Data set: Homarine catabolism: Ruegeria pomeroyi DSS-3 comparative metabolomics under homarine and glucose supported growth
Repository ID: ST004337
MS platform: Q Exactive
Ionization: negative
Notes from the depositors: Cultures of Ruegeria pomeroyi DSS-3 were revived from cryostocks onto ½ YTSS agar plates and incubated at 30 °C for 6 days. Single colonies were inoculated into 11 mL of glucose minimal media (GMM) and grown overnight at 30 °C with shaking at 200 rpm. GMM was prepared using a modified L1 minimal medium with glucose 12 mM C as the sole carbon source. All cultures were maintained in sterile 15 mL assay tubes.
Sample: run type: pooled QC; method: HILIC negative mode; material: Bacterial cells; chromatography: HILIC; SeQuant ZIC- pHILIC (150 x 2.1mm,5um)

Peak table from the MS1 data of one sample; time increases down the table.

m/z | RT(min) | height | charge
91.0289 | 6.12 | 2.6e5 | -
92.0241 | 6.12 | 1.6e5 | -
131.0352 | 6.12 | 7.0e4 | -
157.0509 | 6.12 | 6.0e4 | -
66.0085 | 6.12 | 5.7e4 | -
159.0666 | 6.12 | 5.6e4 | -
101.0595 | 6.13 | 9.2e4 | -
61.0165 | 6.15 | 1.0e5 | -
118.0398 | 6.18 | 1.3e5 | -
105.0445 | 6.18 | 1.2e5 | -
130.0399 | 6.18 | 1.1e5 | -
175.0617 | 6.18 | 9.5e4 | -
186.0777 | 6.18 | 5.9e4 | -
133.0508 | 6.18 | 1.2e5 | -
121.0508 | 6.19 | 3.1e5 | -
66.0085 | 6.19 | 1.7e5 | -
163.0616 | 6.19 | 1.3e5 | -
134.0349 | 6.19 | 1.2e5 | -
122.0348 | 6.19 | 1.1e5 | -
95.0238 | 6.19 | 9.3e4 | -
135.0665 | 6.19 | 9.1e4 | -
108.0191 | 6.19 | 6.3e4 | -
62.9841 | 6.19 | 5.6e4 | -
111.0187 | 6.19 | 1.3e5 | -
145.0509 | 6.20 | 2.4e5 | -
68.0129 | 6.20 | 1.4e5 | -
171.0667 | 6.20 | 1.4e5 | -
148.0506 | 6.20 | 1.4e5 | -
112.9844 | 6.20 | 1.3e5 | -
136.0505 | 6.20 | 1.3e5 | -
131.0352 | 6.20 | 1.2e5 | -
61.0006 | 6.20 | 1.1e5 | -
150.0663 | 6.20 | 1.1e5 | -
157.0510 | 6.20 | 1.0e5 | -
147.0666 | 6.20 | 1.0e5 | -
108.0554 | 6.20 | 9.8e4 | -
61.0167 | 6.20 | 9.0e4 | -
134.0713 | 6.20 | 6.7e4 | -
146.0713 | 6.20 | 6.6e4 | -
61.1154 | 6.20 | 6.4e4 | -
243.0619 | 6.20 | 6.0e4 | -
61.0167 | 6.20 | 1.6e5 | -
214.0800 | 6.22 | 7.2e4 | -
61.0171 | 6.24 | 1.4e5 | -
109.0395 | 6.25 | 2.8e5 | -
214.0801 | 6.27 | 7.3e4 | -
61.0163 | 6.28 | 7.3e4 | -
61.0167 | 6.30 | 1.0e5 | -
61.0169 | 6.31 | 1.3e5 | -
214.0810 | 6.32 | 6.8e4 | -
61.0164 | 6.36 | 7.5e4 | -
61.0171 | 6.36 | 1.2e5 | -
214.0804 | 6.36 | 7.9e4 | -
61.0166 | 6.40 | 1.0e5 | -
87.0439 | 6.43 | 1.0e5 | -
61.0168 | 6.44 | 7.5e4 | -
214.0801 | 6.47 | 7.4e4 | -
133.0508 | 6.47 | 6.1e4 | -
61.0168 | 6.50 | 1.4e5 | -
121.0508 | 6.51 | 1.0e5 | -
66.0085 | 6.51 | 6.1e4 | -
130.0400 | 6.54 | 9.6e4 | -
118.0398 | 6.54 | 9.4e4 | -
133.0508 | 6.54 | 9.3e4 | -
171.0667 | 6.54 | 7.5e4 | -
131.0352 | 6.54 | 7.4e4 | -
147.0665 | 6.54 | 7.3e4 | -
65.0132 | 6.55 | 1.6e5 | -
61.0166 | 6.57 | 1.2e5 | -
61.0168 | 6.61 | 1.9e5 | -
292.8913 | 6.61 | 7.8e4 | -
61.0170 | 6.62 | 1.8e5 | -
96.9762 | 6.63 | 3.4e5 | -
96.9835 | 6.64 | 9.3e4 | -
61.0172 | 6.65 | 9.9e4 | -
61.0166 | 6.67 | 2.1e5 | -
133.0508 | 6.68 | 8.7e4 | -
163.0615 | 6.68 | 8.5e4 | -
350.8603 | 6.69 | 7.5e4 | -
87.0439 | 6.70 | 9.8e4 | -
61.0173 | 6.71 | 9.4e4 | -
61.0166 | 6.73 | 2.0e5 | -
61.0011 | 6.75 | 5.7e4 | -
61.0166 | 6.76 | 1.2e5 | -
214.0813 | 6.76 | 6.3e4 | -
61.0174 | 6.77 | 7.6e4 | -
61.0172 | 6.78 | 9.9e4 | -
108.0191 | 6.79 | 3.6e5 | -
175.0617 | 6.79 | 3.4e5 | -
108.0555 | 6.79 | 3.3e5 | -
160.0618 | 6.79 | 3.2e5 | -
159.0667 | 6.79 | 3.2e5 | -
138.0662 | 6.79 | 2.8e5 | -
130.0400 | 6.79 | 2.6e5 | -
110.0348 | 6.79 | 2.6e5 | -
105.0446 | 6.79 | 2.5e5 | -
65.0132 | 6.79 | 2.3e5 | -
173.0824 | 6.79 | 2.3e5 | -
112.0397 | 6.79 | 2.3e5 | -
186.0778 | 6.79 | 2.3e5 | -
